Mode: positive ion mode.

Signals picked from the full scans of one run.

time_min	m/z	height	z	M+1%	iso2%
14.75	508.491	1.0e1	-	-	-
14.75	632.611	9.4e0	-	-	-
14.75	292.615	3.9e0	-	-	-
14.76	144.989	1.5e1	-	-	-
14.76	578.548	1.4e1	-	-	-
14.76	182.187	9.1e0	-	-	-
14.76	101.507	1.5e1	-	-	-
14.76	273.183	7.1e0	-	-	-
14.77	541.194	3.8e1	-	-	-
14.77	507.277	2.5e1	-	-	-
14.77	128.951	7.1e0	-	-	-
14.77	442.442	6.1e0	-	-	-
14.77	101.959	6.1e0	-	-	-
14.77	479.455	5.1e0	-	-	-
14.78	448.253	3.2e1	-	-	-
14.78	594.599	1.7e1	-	-	-
14.78	239.236	4.1e0	-	-	-
14.79	100.011	2.6e1	-	-	-
14.79	244.886	1.8e1	-	-	-
14.79	622.636	1.3e1	-	-	-
14.80	466.264	2.7e1	-	-	-
14.81	138.976	1.5e1	-	-	-
14.82	282.275	2.3e1	-	-	-
14.82	566.562	1.6e1	1	50	-
14.82	549.527	7.1e0	-	-	-
14.82	661.635	4.4e0	-	-	-
14.83	102.132	1.3e1	-	-	-
14.83	638.659	9.1e0	-	-	-
14.83	686.131	5.1e0	-	-	-
14.84	338.334	1.8e1	-	-	-
14.84	641.134	1.3e1	-	-	-
14.84	290.609	1.2e1	-	-	-
14.84	544.483	1.1e1	-	-	-
14.84	640.612	8.1e0	-	-	-
14.85	101.507	1.6e1	-	-	-
14.86	505.257	3.9e1	-	-	-
14.86	282.285	3.2e1	-	-	-
14.86	448.261	2.4e1	-	-	-
14.87	550.530	1.7e1	-	-	-
14.87	687.112	1.0e1	-	-	-
14.87	546.492	8.1e0	-	-	-
14.87	534.507	1.7e1	-	-	-
14.88	637.309	2.2e1	-	-	-
14.88	302.896	6.1e0	-	-	-
14.89	467.268	2.2e1	-	-	-
14.89	138.974	1.7e1	-	-	-
14.89	520.478	1.5e1	-	-	-
14.89	570.479	8.1e0	-	-	-
14.90	560.520	1.3e1	-	-	-
14.90	686.115	5.1e0	-	-	-
14.91	490.437	8.1e0	-	-	-
14.91	182.203	4.2e0	-	-	-
14.92	101.072	3.0e1	-	-	-
14.92	620.590	1.2e1	-	-	-
14.92	101.962	7.1e0	-	-	-
14.92	698.637	4.1e0	-	-	-
14.93	646.618	9.7e0	-	-	-
14.93	654.316	8.8e0	-	-	-
14.93	105.957	5.1e0	-	-	-
14.93	457.345	5.1e0	-	-	-
14.94	100.010	3.3e1	-	-	-
14.94	482.469	2.2e1	-	-	-
14.94	188.979	1.5e1	-	-	-
14.94	158.963	1.4e1	-	-	-
14.95	101.008	2.3e1	-	-	-
14.95	592.592	1.6e1	-	-	-
14.95	273.168	8.6e0	-	-	-
14.95	579.545	6.1e0	-	-	-
14.96	223.985	3.6e1	-	-	-
14.96	505.248	3.4e1	-	-	-
14.96	622.629	1.5e1	-	-	-
14.97	637.297	2.0e1	-	-	-
14.97	124.964	1.1e1	-	-	-
14.98	518.473	8.1e0	-	-	-
14.98	114.015	2.7e1	-	-	-
14.98	564.550	2.1e1	-	-	-
14.98	538.545	1.7e1	-	-	-
14.98	662.677	1.3e1	-	-	-
14.98	137.966	1.1e1	-	-	-
14.98	605.558	9.1e0	-	-	-
14.99	113.963	2.2e1	-	-	-
14.99	554.560	1.8e1	-	-	-
15.00	536.514	2.5e1	-	-	-
15.00	154.969	1.7e1	-	-	-
15.00	103.967	9.4e0	-	-	-
15.01	302.983	1.0e1	-	-	-
15.01	225.988	5.1e0	-	-	-
15.01	272.890	4.1e0	-	-	-
15.02	566.560	2.1e1	-	-	-
15.02	146.977	2.0e1	-	-	-
15.02	632.615	1.8e1	-	-	-
15.02	618.600	1.6e1	-	-	-
15.03	138.980	3.2e1	-	-	-
15.03	215.898	8.1e0	-	-	-
15.03	651.648	8.1e0	-	-	-
15.03	165.995	3.0e1	-	-	-
15.03	241.889	2.9e1	-	-	-
15.03	535.503	1.2e1	-	-	-
15.03	666.710	6.1e0	-	-	-
15.03	709.088	4.3e0	-	-	-
15.04	110.019	2.9e1	-	-	-
15.04	338.344	2.3e1	-	-	-
15.04	637.295	1.3e1	-	-	-
15.04	676.672	9.1e0	-	-	-
15.05	510.500	2.2e1	-	-	-
15.05	618.580	2.1e1	-	-	-
15.05	101.966	1.8e1	-	-	-
15.05	482.469	1.4e1	-	-	-
15.05	635.641	1.3e1	-	-	-
15.05	927.229	1.2e1	-	-	-
15.05	551.533	1.2e1	-	-	-
15.06	131.533	5.1e0	-	-	-
15.07	183.961	1.7e1	-	-	-
15.07	112.870	6.1e0	-	-	-
15.08	115.963	4.0e1	-	-	-
15.08	606.597	2.1e1	1	59	-
15.08	592.577	1.9e1	-	-	-
15.08	498.514	1.4e1	-	-	-
15.08	285.912	9.4e0	-	-	-
15.08	664.675	8.7e0	-	-	-
15.09	256.912	2.6e1	-	-	-
15.09	590.583	2.0e1	-	-	-
15.09	111.631	1.4e1	-	-	-
15.09	111.917	1.2e1	-	-	-
15.09	149.026	8.1e0	-	-	-
15.09	154.988	7.3e0	-	-	-
15.09	468.447	1.6e1	-	-	-
15.09	102.129	1.6e1	-	-	-
15.09	549.514	1.4e1	-	-	-
15.10	453.784	3.1e1	-	-	-
15.10	100.957	2.3e1	-	-	-
15.10	548.519	2.2e1	-	-	-
15.10	125.964	8.1e0	-	-	-
15.10	466.267	5.1e0	-	-	-
15.11	117.962	2.4e1	-	-	-
15.11	258.910	1.4e1	-	-	-
15.11	291.889	9.1e0	-	-	-
15.11	112.475	8.6e0	-	-	-
15.12	594.577	2.0e1	-	-	-
15.12	662.657	1.4e1	-	-	-
15.12	111.774	1.2e1	-	-	-
15.13	215.890	9.1e0	-	-	-
15.14	241.883	2.7e1	-	-	-
15.14	634.629	1.8e1	-	-	-
15.14	314.283	1.5e1	-	-	-
15.14	616.583	1.3e1	-	-	-
15.14	553.557	1.2e1	-	-	-
15.14	670.649	8.1e0	-	-	-
15.14	142.990	3.3e1	-	-	-
15.14	554.562	2.2e1	-	-	-
15.14	102.506	1.2e1	-	-	-
15.15	578.576	2.5e1	-	-	-
15.15	113.969	2.5e1	-	-	-
15.15	550.537	2.3e1	-	-	-
15.15	136.023	1.1e1	-	-	-
15.15	111.459	1.0e1	-	-	-
15.16	113.963	2.1e1	-	-	-
15.16	103.959	1.6e1	-	-	-
15.16	508.266	1.4e1	-	-	-
15.16	621.605	1.0e1	-	-	-
15.16	507.464	9.5e0	-	-	-
15.17	101.010	3.9e1	-	-	-
15.17	178.996	9.4e0	-	-	-
15.18	165.992	3.7e1	-	-	-
15.18	241.891	2.4e1	-	-	-
15.18	146.981	2.2e1	-	-	-
15.19	102.510	1.6e1	-	-	-
15.19	167.981	1.4e1	-	-	-
15.19	466.406	1.2e1	-	-	-
15.20	453.789	3.7e1	-	-	-
15.20	494.470	1.9e1	-	-	-
15.20	137.964	1.2e1	-	-	-
15.20	521.486	1.2e1	-	-	-
15.20	579.586	1.2e1	-	-	-
15.20	102.087	9.4e0	-	-	-
15.20	526.533	2.4e1	-	-	-
15.20	622.643	1.9e1	-	-	-
15.20	492.466	1.0e1	-	-	-
15.21	512.520	2.6e1	-	-	-
15.21	493.481	6.1e0	-	-	-
15.22	522.502	2.5e1	-	-	-
15.22	588.554	2.0e1	-	-	-
15.22	447.250	1.3e1	-	-	-
15.23	538.531	3.5e1	-	-	-
15.23	552.555	2.7e1	-	-	-
15.23	644.586	8.9e0	-	-	-
15.23	454.428	6.1e0	-	-	-
15.25	138.980	2.6e1	-	-	-
15.25	676.656	1.8e1	-	-	-
15.25	136.025	1.0e1	-	-	-
15.25	603.573	1.0e1	-	-	-
15.25	456.449	8.1e0	-	-	-
15.25	620.619	3.0e1	-	-	-
15.25	622.626	2.2e1	-	-	-
15.25	588.542	1.9e1	-	-	-
15.25	113.517	1.8e1	-	-	-
15.25	131.531	9.1e0	-	-	-
15.26	256.915	3.1e1	-	-	-
15.26	506.458	1.6e1	-	-	-
15.26	537.519	1.6e1	-	-	-
15.26	533.492	8.1e0	-	-	-
15.27	112.085	1.1e1	-	-	-
15.27	105.956	9.1e0	-	-	-
15.27	542.198	9.1e0	-	-	-
15.27	171.153	8.1e0	-	-	-
15.28	142.988	3.4e1	-	-	-
15.28	592.567	2.6e1	-	-	-
15.28	568.578	2.6e1	-	-	-
15.28	100.959	1.9e1	-	-	-
15.28	532.475	1.5e1	-	-	-
15.28	658.630	1.5e1	-	-	-
15.28	630.581	1.4e1	-	-	-
15.28	467.294	1.2e1	-	-	-
15.29	117.963	2.7e1	-	-	-
15.29	560.516	2.2e1	-	-	-
15.29	618.598	2.2e1	-	-	-
15.29	137.969	1.4e1	-	-	-
15.29	616.559	1.4e1	-	-	-
15.30	548.507	2.3e1	-	-	-
15.30	558.506	1.7e1	-	-	-
15.31	593.266	4.2e1	-	-	-
15.31	146.984	2.3e1	-	-	-
15.31	662.656	2.1e1	-	-	-
15.31	594.601	2.0e1	-	-	-
15.31	313.906	1.9e1	-	-	-
15.31	258.903	1.7e1	-	-	-
15.31	102.505	9.1e0	-	-	-
15.31	607.597	1.6e1	-	-	-
15.31	660.661	1.6e1	-	-	-
15.32	138.983	2.8e1	-	-	-
15.32	596.606	2.4e1	-	-	-
15.32	156.995	1.5e1	-	-	-
15.32	569.594	1.0e1	-	-	-
15.33	142.992	4.1e1	-	-	-
15.33	165.994	3.1e1	-	-	-
15.33	113.963	2.3e1	-	-	-
15.33	110.021	2.2e1	-	-	-
15.33	577.548	1.9e1	-	-	-
15.33	595.589	1.4e1	-	-	-
15.33	485.280	1.2e1	-	-	-
15.34	616.583	1.9e1	-	-	-
15.34	614.547	1.4e1	-	-	-
15.35	507.267	4.1e1	-	-	-
15.35	510.499	2.9e1	1	52	-
15.35	158.961	1.9e1	-	-	-
15.35	581.589	1.5e1	-	-	-
15.35	112.969	1.1e1	-	-	-
15.35	443.338	6.1e0	-	-	-
15.36	522.510	2.8e1	-	-	-
15.36	562.522	2.6e1	-	-	-
15.36	605.560	1.1e1	-	-	-
15.36	533.479	1.0e1	-	-	-
15.36	574.519	2.6e1	-	-	-
15.36	572.505	1.2e1	-	-	-
15.37	578.565	3.1e1	-	-	-
15.37	521.480	1.2e1	-	-	-
15.38	576.558	3.1e1	-	-	-
15.38	524.525	2.6e1	-	-	-
15.38	136.027	1.2e1	-	-	-
15.38	149.022	9.4e0	-	-	-
15.39	100.957	2.6e1	-	-	-
15.39	520.493	2.4e1	-	-	-
15.39	102.129	1.6e1	-	-	-
15.39	354.933	1.0e1	-	-	-
15.39	102.010	6.2e0	-	-	-
15.40	546.491	1.9e1	-	-	-
15.40	563.534	1.8e1	-	-	-
15.40	541.532	8.1e0	-	-	-
15.41	554.558	4.1e1	-	-	-
15.41	536.508	3.6e1	-	-	-
15.41	620.607	3.0e1	-	-	-
15.41	146.982	2.9e1	-	-	-
15.41	624.631	2.4e1	-	-	-
15.42	538.533	3.3e1	1	52	-
15.42	623.636	1.9e1	-	-	-
15.42	506.470	1.7e1	-	-	-
15.42	183.966	1.7e1	-	-	-
15.42	635.631	1.7e1	-	-	-
15.42	927.228	1.7e1	-	-	-
15.42	101.967	1.4e1	-	-	-
15.42	185.990	1.0e1	-	-	-
15.42	716.192	1.0e1	-	-	-
15.42	112.764	8.1e0	-	-	-
15.42	594.602	3.2e1	-	-	-
15.42	540.551	3.0e1	-	-	-
15.42	622.626	2.7e1	-	-	-
15.42	507.270	2.6e1	-	-	-
15.42	520.480	2.0e1	-	-	-
15.42	241.885	1.7e1	-	-	-
15.42	600.545	1.7e1	-	-	-
15.42	167.987	1.6e1	-	-	-
15.42	484.480	1.3e1	-	-	-
15.42	468.460	1.2e1	-	-	-
15.42	178.991	1.1e1	-	-	-
15.42	493.451	7.1e0	-	-	-
15.43	117.962	2.4e1	-	-	-
15.43	640.566	1.0e1	-	-	-
15.44	550.538	4.1e1	-	-	-
15.44	313.278	3.3e1	-	-	-
15.44	715.191	2.4e1	-	-	-
15.44	568.580	2.4e1	-	-	-
15.44	662.651	2.4e1	-	-	-
15.44	136.022	1.7e1	-	-	-
15.44	607.585	1.6e1	-	-	-
15.44	113.964	1.4e1	-	-	-
15.45	101.012	2.6e1	-	-	-
15.45	634.633	2.0e1	-	-	-
15.45	530.464	1.2e1	-	-	-
15.45	258.902	1.1e1	-	-	-
15.46	156.993	1.2e1	-	-	-
15.46	102.510	9.1e0	-	-	-
15.46	157.076	8.4e0	-	-	-
15.47	138.979	2.7e1	-	-	-
15.47	646.614	2.1e1	-	-	-
15.47	112.086	1.2e1	-	-	-
15.47	509.493	1.1e1	-	-	-
15.47	538.529	3.8e1	-	-	-
15.47	636.638	2.9e1	-	-	-
15.47	558.508	2.2e1	-	-	-
15.47	574.540	2.0e1	-	-	-
15.47	158.961	1.2e1	-	-	-
15.47	527.433	7.1e0	-	-	-
15.48	648.651	2.9e1	-	-	-
15.48	522.507	2.8e1	-	-	-
15.48	553.549	2.2e1	-	-	-
15.48	512.521	1.9e1	-	-	-
15.48	313.908	1.8e1	-	-	-
15.48	532.488	1.7e1	-	-	-
15.48	647.627	1.1e1	-	-	-
15.49	482.470	2.2e1	-	-	-
15.50	580.583	3.6e1	-	-	-
15.50	110.018	2.3e1	-	-	-
15.50	528.546	1.3e1	-	-	-
15.50	105.956	1.1e1	-	-	-
15.50	468.455	1.0e1	-	-	-
15.50	659.631	1.0e1	-	-	-
15.50	587.532	9.1e0	-	-	-
15.51	618.595	3.0e1	-	-	-
15.52	524.515	3.5e1	-	-	-
15.52	596.611	3.3e1	-	-	-
15.52	102.085	1.2e1	-	-	-
15.52	170.092	9.1e0	-	-	-
15.53	590.574	3.2e1	-	-	-
15.53	610.616	3.1e1	-	-	-
15.53	520.491	2.7e1	-	-	-
15.53	571.498	6.1e0	-	-	-
15.53	145.955	3.8e1	-	-	-
15.53	594.575	3.3e1	-	-	-
15.53	536.513	3.1e1	-	-	-
15.53	101.010	2.6e1	-	-	-
15.54	538.535	3.2e1	-	-	-
15.54	588.545	2.6e1	-	-	-
15.54	494.805	2.0e1	-	-	-
15.54	547.495	1.8e1	-	-	-
15.54	589.560	1.6e1	-	-	-
15.54	617.586	1.5e1	-	-	-
15.54	506.468	1.3e1	-	-	-
15.54	224.990	1.2e1	-	-	-
15.54	158.983	1.1e1	-	-	-
15.54	273.256	8.1e0	-	-	-
15.55	284.909	4.2e1	-	-	-
15.55	592.574	3.3e1	-	-	-
15.55	507.261	2.7e1	-	-	-
15.55	644.613	2.4e1	-	-	-
15.55	545.495	8.1e0	-	-	-
15.56	508.484	2.6e1	-	-	-
15.56	616.574	2.4e1	-	-	-
15.56	147.932	1.3e1	-	-	-
15.56	541.203	1.2e1	-	-	-
15.56	102.506	1.0e1	-	-	-
15.57	715.194	2.6e1	-	-	-
15.57	664.654	2.0e1	-	-	-
15.57	125.974	1.1e1	-	-	-
15.58	624.642	2.9e1	-	-	-
15.58	674.648	1.9e1	-	-	-
15.58	605.576	1.6e1	-	-	-
15.58	285.917	9.1e0	-	-	-
15.58	630.595	2.7e1	-	-	-
15.58	142.990	2.5e1	-	-	-
15.58	623.626	1.6e1	-	-	-
15.58	569.586	1.4e1	-	-	-
15.58	666.682	1.3e1	-	-	-
15.58	483.461	9.2e0	-	-	-
15.58	247.872	8.2e0	-	-	-
15.59	223.993	4.2e1	-	-	-
15.59	656.652	1.0e1	-	-	-
15.59	102.508	9.7e0	-	-	-
15.60	576.556	3.5e1	-	-	-
15.60	141.959	3.5e1	-	-	-
15.60	146.983	2.8e1	-	-	-
15.60	510.493	2.6e1	-	-	-
15.60	496.483	2.3e1	-	-	-
15.60	112.083	1.2e1	-	-	-
15.61	538.526	3.6e1	-	-	-
15.61	548.506	3.0e1	-	-	-
15.61	145.955	2.8e1	-	-	-
15.61	716.702	1.0e1	-	-	-
15.62	165.991	2.7e1	-	-	-
15.62	583.595	1.3e1	-	-	-
15.62	167.990	1.1e1	-	-	-
